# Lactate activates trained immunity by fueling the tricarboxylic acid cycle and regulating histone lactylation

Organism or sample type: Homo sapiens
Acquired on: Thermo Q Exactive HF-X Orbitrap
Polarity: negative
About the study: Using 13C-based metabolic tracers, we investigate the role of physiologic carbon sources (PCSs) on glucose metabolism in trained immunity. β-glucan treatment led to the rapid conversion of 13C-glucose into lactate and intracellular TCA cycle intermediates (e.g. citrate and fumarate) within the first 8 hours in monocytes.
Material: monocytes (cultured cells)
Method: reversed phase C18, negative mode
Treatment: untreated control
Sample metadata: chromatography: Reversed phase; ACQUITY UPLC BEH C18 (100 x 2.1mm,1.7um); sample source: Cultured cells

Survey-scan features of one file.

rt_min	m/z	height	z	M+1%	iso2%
12.74	369.2418	6.5e3	-	-	-
12.74	377.9279	6.3e3	-	-	-
12.74	394.8913	4.1e3	-	-	-
12.75	305.0825	7.1e3	-	-	-
12.77	168.9494	3.0e4	-	-	-
12.78	180.9735	1.7e4	-	-	-
12.79	295.1835	6.5e3	-	-	-
12.79	167.0354	5.2e3	-	-	-
12.79	174.9565	8.9e3	-	-	-
12.81	151.0615	6.6e3	-	-	-
12.82	173.9630	5.8e3	-	-	-
12.82	170.0464	3.9e3	-	-	-
12.83	174.9565	1.2e4	-	-	-
12.83	174.0024	7.3e3	-	-	-
12.83	200.9896	7.1e3	-	-	-
12.83	186.9299	3.3e4	-	-	-
12.83	356.9412	8.5e3	-	-	-
12.83	265.1482	7.3e3	-	-	-
12.83	297.1534	5.7e3	-	-	-
12.83	384.9361	5.2e3	-	-	-
12.83	339.3276	4.1e3	-	-	-
12.85	390.8925	7.2e3	-	-	-
12.85	332.8604	3.9e3	-	-	-
12.86	186.9300	5.8e4	-	-	-
12.86	322.9050	2.5e4	-	-	-
12.86	238.8918	2.4e4	-	-	-
12.86	164.9480	1.3e4	-	-	-
12.86	362.8976	8.0e3	-	-	-
12.86	260.9583	7.3e3	-	-	-
12.86	218.9056	4.6e3	-	-	-
12.86	336.9302	4.2e3	-	-	-
12.86	152.9786	3.9e3	-	-	-
12.87	260.8736	3.6e4	-	-	-
12.87	161.0460	3.4e4	-	-	-
12.87	328.8614	1.9e4	-	-	-
12.87	154.9336	1.3e4	-	-	-
12.87	194.9279	1.1e4	-	-	-
12.87	336.8595	1.1e4	-	-	-
12.87	358.8415	1.0e4	-	-	-
12.87	396.8489	9.4e3	-	-	-
